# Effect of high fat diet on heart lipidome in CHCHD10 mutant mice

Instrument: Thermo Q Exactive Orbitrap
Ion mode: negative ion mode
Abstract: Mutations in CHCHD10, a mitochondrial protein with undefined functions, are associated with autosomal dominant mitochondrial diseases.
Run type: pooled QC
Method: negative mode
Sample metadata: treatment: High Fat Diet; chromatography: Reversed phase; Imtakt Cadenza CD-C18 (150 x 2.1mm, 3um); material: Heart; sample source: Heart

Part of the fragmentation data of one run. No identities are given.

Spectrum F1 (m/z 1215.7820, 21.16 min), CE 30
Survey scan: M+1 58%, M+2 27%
78.9590;34
152.9961;100
279.2333;33
283.2652;13
309.2788;13
1211.3055;9

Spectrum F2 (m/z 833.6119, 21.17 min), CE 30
78.9590;70
85.9662;4
168.0431;82
281.2483;20
282.2520;9
283.2637;11
284.2673;5
772.6390;6
773.6545;100
774.6537;2

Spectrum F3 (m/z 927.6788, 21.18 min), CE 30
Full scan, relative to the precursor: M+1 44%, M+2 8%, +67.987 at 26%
112.9856;100
116.9394;8
117.0034;9
366.7762;9
399.3154;12
510.7106;9
585.7722;10
770.0349;11

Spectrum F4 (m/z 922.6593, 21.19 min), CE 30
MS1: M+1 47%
54.9662;7
75.9493;7
97.8961;8
107.9737;9
112.9856;100
168.0694;11
336.8646;9
714.8194;10

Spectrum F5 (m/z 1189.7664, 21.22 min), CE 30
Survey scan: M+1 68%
78.9588;32
93.9319;4
152.9960;100
279.2329;35
283.2634;32
676.1230;4
795.9036;5
952.6387;6

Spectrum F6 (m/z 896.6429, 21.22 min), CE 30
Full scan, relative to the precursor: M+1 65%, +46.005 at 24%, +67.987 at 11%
61.9879;6
68.9957;7
72.0134;4
96.9602;4
112.9856;100
183.1204;5
290.0541;5
367.3580;7

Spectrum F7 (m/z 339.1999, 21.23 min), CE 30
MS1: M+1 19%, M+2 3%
56.9494;1
183.0120;6
320.1259;1
339.2002;100

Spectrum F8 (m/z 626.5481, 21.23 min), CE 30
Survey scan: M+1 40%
61.9881;100

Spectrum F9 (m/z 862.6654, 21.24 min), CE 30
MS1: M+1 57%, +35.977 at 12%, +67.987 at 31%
61.9880;100
78.9589;9
168.0434;9
785.6609;11

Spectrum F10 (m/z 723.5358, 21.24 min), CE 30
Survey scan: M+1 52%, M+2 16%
115.9207;100
116.9288;3
158.9754;43

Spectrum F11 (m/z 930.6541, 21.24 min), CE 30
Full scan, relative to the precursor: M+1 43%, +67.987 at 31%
61.9880;100
67.8804;4
100.0027;4
129.9758;54
168.0430;6
409.0878;4
523.1131;4
736.2281;4
786.6635;5
892.3759;5
895.5388;5

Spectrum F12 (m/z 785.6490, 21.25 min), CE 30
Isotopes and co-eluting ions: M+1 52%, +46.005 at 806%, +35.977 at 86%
78.9589;89
91.0117;18
144.0928;15
168.0431;87
234.2288;21
785.6512;100

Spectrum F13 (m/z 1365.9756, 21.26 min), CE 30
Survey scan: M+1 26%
50.9271;72
68.0246;73
167.8454;100
281.7243;90
526.5016;89
642.8139;89
780.9380;91
864.8388;97

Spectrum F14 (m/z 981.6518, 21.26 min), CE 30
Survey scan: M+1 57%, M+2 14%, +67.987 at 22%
98.9535;3
112.9280;4
112.9856;100
153.1388;4
180.9733;6
316.3907;4
866.2393;5
911.8026;5

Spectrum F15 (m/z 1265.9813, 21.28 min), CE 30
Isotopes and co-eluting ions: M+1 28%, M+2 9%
59.4792;66
71.3236;71
73.3532;74
80.8910;72
81.0617;75
179.2541;99
215.2876;97
215.4205;98
991.4692;100

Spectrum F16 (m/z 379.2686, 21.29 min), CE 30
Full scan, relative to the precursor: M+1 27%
85.1033;10
98.9367;9
104.8616;10
109.1022;10
253.9963;13
311.1682;100

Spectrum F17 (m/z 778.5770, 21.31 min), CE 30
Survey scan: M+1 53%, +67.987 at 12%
55.8940;7
106.9574;7
299.8467;9
303.2330;92
331.2653;100
434.7819;11
492.3428;12
584.9243;11
701.3420;14
778.5699;52

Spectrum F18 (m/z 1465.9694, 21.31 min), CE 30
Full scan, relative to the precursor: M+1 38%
201.0963;78
244.1648;81
365.8249;99
523.1454;84
529.2354;79
876.6067;88
1078.0253;100

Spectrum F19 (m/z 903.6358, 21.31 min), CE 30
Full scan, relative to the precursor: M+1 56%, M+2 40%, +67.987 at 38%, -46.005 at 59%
60.9389;7
78.9592;11
86.0442;9
102.9568;100
106.9885;9
168.0437;11
472.7729;11
554.3587;12

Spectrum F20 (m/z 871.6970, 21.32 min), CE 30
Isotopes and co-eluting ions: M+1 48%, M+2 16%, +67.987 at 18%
61.9880;79
78.9589;85
136.0481;6
168.0431;100
348.7518;6
657.4786;8
811.6696;68
812.6568;9

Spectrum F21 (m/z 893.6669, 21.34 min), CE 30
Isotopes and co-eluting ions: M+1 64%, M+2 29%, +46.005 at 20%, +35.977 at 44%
57.0509;44
165.0197;61
219.0662;72
300.1437;47
423.1489;51
442.9152;56
893.6617;100

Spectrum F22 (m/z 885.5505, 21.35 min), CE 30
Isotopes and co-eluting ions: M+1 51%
51.5923;48
55.1630;43
63.0766;48
91.8070;100
103.8142;49
107.6213;48
149.7773;60
283.2651;58

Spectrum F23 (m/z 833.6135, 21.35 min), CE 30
78.9590;72
88.0094;3
168.0430;95
169.0474;5
281.2489;32
282.2522;19
283.2655;11
284.2691;5
320.1111;3
332.2695;4
605.3257;3
772.6352;10
773.6534;100
774.6042;2
782.4500;3

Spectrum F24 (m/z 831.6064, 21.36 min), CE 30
78.9590;80
168.0431;76
279.2333;8
280.2369;6
281.2496;8
283.2666;3
327.2339;2
771.6407;100
772.6287;6

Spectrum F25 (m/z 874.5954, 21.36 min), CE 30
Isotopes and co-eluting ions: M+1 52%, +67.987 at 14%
61.9879;30
78.9590;9
281.2492;7
331.2644;100
424.9449;6
472.5419;6
492.3453;10
806.6112;23

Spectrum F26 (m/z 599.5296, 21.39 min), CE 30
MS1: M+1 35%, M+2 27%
56.0681;14
61.9880;100
78.9429;14
154.0847;16
174.9906;16
239.0412;19
349.9835;17

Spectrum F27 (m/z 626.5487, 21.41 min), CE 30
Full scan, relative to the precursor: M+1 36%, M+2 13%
61.9881;100

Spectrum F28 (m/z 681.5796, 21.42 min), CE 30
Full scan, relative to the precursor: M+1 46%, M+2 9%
61.9881;100

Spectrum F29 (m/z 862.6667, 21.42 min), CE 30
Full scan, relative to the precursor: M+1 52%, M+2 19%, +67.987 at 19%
61.9881;100
78.9589;10
168.0431;11
388.6598;3
449.9006;3
785.6486;17

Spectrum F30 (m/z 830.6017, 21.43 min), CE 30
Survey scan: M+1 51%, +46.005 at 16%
51.0785;4
59.0134;5
78.9588;30
168.0430;26
196.0382;6
279.2326;100
283.2640;29
296.9564;5
327.2339;9
507.9388;7
568.2619;6
589.6645;6
770.5709;24
771.6353;12

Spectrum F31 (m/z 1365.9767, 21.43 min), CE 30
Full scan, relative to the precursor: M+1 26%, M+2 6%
237.7725;70
297.0744;76
440.1589;79
473.5749;70
535.3530;76
694.7506;86
1222.7084;100
1343.0287;93

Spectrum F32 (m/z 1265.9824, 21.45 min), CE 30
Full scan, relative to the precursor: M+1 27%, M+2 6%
60.9403;66
88.0937;75
210.1767;74
250.7338;74
586.0045;91
617.8440;75
721.2104;91
860.5768;100

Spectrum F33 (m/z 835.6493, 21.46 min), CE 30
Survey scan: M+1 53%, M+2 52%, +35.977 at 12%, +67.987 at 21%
78.9038;8
78.9589;77
168.0433;84
283.2633;19
284.2692;19
302.1394;9
641.4705;9
781.5439;9
785.6534;100

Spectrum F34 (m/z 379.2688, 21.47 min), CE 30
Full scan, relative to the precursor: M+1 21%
59.0914;8
65.9303;9
174.9563;17
311.1700;100
315.9401;11

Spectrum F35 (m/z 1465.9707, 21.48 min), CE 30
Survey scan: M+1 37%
74.9626;64
142.0737;75
168.9654;76
198.9721;74
279.2319;100
281.1339;73
442.4280;82
524.8197;81
560.3660;84
648.4155;84
684.2011;93

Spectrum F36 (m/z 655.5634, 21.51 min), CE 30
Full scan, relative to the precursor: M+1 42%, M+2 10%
61.9881;100

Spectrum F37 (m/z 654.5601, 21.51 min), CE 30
61.9881;100

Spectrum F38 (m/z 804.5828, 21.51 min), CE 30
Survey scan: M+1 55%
115.9207;100
121.8612;3
143.0821;4
158.9755;47
160.8934;3
182.7775;3
255.2327;5
281.2487;5
343.2176;3
424.7284;3
593.3876;3
644.9224;3
788.1298;3

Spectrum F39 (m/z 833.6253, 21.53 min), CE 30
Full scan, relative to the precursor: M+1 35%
78.9591;100
164.1929;10
168.0434;73
172.8058;9
247.0114;10
281.2488;83
282.2521;42
283.2647;43
303.2327;64
304.2373;41
743.8210;12
772.6470;14
773.6487;96

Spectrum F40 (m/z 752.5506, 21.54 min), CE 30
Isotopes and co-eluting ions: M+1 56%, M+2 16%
100.9335;6
115.9207;100
158.9754;42

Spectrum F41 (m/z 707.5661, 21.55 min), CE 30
61.9881;100
68.9956;2
112.9856;5

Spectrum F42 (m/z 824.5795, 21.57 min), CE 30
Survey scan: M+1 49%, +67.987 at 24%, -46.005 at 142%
51.0512;6
99.8661;8
165.9153;9
182.2311;10
241.0570;8
275.1042;7
281.2475;62
283.2643;11
283.9099;10
309.2799;100
337.3133;11
429.8524;9
622.4092;11
756.5845;40

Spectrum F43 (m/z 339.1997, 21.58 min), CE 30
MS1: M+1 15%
78.0938;1
81.0181;1
163.1142;2
183.0123;7
339.1998;100

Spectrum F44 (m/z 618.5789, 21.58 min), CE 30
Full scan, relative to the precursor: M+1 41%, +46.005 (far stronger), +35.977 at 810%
235.2066;22
235.8756;11
281.1277;12
321.3172;13
338.3394;13
339.3252;11
364.3588;100
618.5856;75

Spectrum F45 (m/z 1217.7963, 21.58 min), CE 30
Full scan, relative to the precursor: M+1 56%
78.9590;32
100.0765;15
152.9960;100
281.2507;19
283.2649;32
306.3263;16
578.5199;19
1119.2838;18
1137.6552;18
1205.2606;22

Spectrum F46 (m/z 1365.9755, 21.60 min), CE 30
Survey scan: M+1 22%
96.9179;69
107.8461;70
133.8495;90
740.8497;86
750.8565;86
969.7809;100
1309.3180;92

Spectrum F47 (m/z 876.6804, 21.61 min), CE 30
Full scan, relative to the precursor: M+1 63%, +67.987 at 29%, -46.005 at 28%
61.9881;100
78.9590;13
168.0431;5
315.9406;3
375.1711;3
431.7519;2
609.5709;2
677.9302;3
799.6640;4

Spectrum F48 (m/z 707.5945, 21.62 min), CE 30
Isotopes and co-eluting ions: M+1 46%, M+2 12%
61.9880;100
112.9856;5

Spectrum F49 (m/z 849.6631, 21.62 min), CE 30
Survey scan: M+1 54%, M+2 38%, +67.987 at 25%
61.9879;13
78.9589;84
123.1216;3
168.0431;94
270.2832;3
392.6715;3
630.1713;3
745.6108;4
789.6625;4
799.6721;100

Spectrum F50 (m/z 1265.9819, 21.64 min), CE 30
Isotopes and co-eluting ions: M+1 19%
123.0505;88
139.9320;86
250.9828;86
266.2372;69
320.2992;86
484.1980;78
883.8085;100

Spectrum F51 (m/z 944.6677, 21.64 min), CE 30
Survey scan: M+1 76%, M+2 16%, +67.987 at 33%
50.0655;3
58.0445;3
61.9881;100
78.9590;5
129.9757;56
168.0434;6
325.1837;22
340.6796;4
340.9586;4

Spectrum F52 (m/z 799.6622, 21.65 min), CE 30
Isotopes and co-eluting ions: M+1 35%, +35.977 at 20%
58.0886;6
78.9590;75
88.8872;7
168.0432;100
191.2349;9
272.7180;7
284.2674;17
287.9061;8
570.2222;8
700.3143;8
731.5828;8
784.3061;9
799.6650;74

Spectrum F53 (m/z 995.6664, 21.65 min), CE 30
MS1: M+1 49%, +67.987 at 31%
55.8908;3
56.9265;3
64.9087;3
78.9586;5
112.9855;100
295.1174;4
325.1587;4
359.6936;4
475.0532;4
582.1682;4
616.4675;4
798.5090;5

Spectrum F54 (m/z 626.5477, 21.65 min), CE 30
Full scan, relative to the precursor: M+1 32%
61.9881;100
126.2765;3
145.3276;3
145.6285;3
197.5294;3
278.2531;3
601.2085;3

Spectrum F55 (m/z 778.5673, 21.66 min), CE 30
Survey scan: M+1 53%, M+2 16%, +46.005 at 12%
63.0395;2
115.9206;100
158.9751;38
160.8930;3
266.2367;3
303.2347;4
331.2644;22

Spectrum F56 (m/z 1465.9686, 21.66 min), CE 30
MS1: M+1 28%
198.8044;64
293.3656;69
1145.2594;95
1436.3549;100

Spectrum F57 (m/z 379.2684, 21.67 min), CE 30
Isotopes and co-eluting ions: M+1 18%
76.9085;17
91.9401;17
110.8795;19
311.1685;100
333.2621;37
375.7839;21

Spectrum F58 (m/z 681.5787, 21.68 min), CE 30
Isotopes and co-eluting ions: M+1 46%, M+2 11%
61.9880;100

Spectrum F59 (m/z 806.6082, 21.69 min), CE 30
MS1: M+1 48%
53.0476;8
78.9588;12
126.9877;9
134.0054;9
186.0772;100
194.8705;10
303.2336;87
331.2644;21
516.6598;10
520.3797;18
806.6061;18

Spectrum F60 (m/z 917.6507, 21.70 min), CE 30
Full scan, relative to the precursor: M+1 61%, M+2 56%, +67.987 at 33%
77.0205;6
80.0348;6
102.9567;100
116.1193;7
176.9613;7
225.1940;7
781.1661;8

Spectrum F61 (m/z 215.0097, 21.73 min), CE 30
59.0136;1
74.5895;1
77.1566;1
91.0776;1
91.8085;1
94.0379;1
94.4408;1
109.0293;1
111.0085;2
146.0644;1
153.1277;1
182.8604;8
215.0099;100

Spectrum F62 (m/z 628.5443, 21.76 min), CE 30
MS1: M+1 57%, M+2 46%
61.9879;100
75.3773;61
155.6407;83
157.1902;61
173.3558;58

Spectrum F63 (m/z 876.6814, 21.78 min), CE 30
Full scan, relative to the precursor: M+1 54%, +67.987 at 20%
61.9880;100
78.9591;10
168.0429;8
799.6705;14

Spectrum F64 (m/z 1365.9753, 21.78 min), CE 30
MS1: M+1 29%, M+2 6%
53.9608;78
63.0118;83
95.9248;79
178.9531;100

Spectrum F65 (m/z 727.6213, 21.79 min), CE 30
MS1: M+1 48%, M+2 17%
61.9880;100

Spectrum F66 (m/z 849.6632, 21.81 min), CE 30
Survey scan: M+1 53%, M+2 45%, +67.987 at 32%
61.9879;5
64.0055;3
70.9210;3
78.9590;97
168.0431;94
233.7596;3
305.1590;3
328.9076;3
568.9453;4
679.9929;4
799.6702;100

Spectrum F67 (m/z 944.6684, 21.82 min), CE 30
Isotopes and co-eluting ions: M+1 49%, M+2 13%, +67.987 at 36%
50.0609;3
61.9880;100
98.0211;4
102.9760;5
129.9758;50
131.1506;4
209.8542;5
226.1802;5
252.7563;4
276.1687;5
288.6892;5
376.2088;5
444.8123;4
536.5131;5
665.1103;5
818.7642;5

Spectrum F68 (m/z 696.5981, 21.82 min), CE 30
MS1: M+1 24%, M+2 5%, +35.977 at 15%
61.9881;100
687.5035;2

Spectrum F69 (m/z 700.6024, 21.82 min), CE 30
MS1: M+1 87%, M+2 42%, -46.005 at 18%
61.9880;100
310.1394;50
360.7065;52
490.5124;51
642.1292;57

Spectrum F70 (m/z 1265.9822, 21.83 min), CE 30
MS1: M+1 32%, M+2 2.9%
77.0116;70
208.0916;71
249.8428;83
357.2748;77
747.8022;81
929.0845;88
1118.4740;100

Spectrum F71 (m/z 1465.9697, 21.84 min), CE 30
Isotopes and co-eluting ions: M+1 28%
71.9023;72
83.9160;72
96.9340;71
113.9478;66
184.9134;91
269.7993;71
360.3219;88
372.3083;90
431.4385;75
546.7140;69
561.0826;99
811.0495;99
1275.2725;100
1294.1780;95

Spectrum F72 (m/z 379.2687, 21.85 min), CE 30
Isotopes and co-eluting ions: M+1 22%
53.9314;7
62.9102;8
69.9714;8
93.9643;8
122.0169;8
135.9385;10
311.1690;100
333.2610;17
339.1301;10
356.4091;9

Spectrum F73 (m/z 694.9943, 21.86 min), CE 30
61.9881;100
356.7655;2
482.9064;2
498.8953;4

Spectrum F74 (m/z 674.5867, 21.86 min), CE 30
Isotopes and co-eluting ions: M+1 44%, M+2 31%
70.2153;64
126.5826;85
155.4916;95
178.6722;73
214.5713;100
288.8170;95
301.1952;83
308.0474;86
341.4401;80
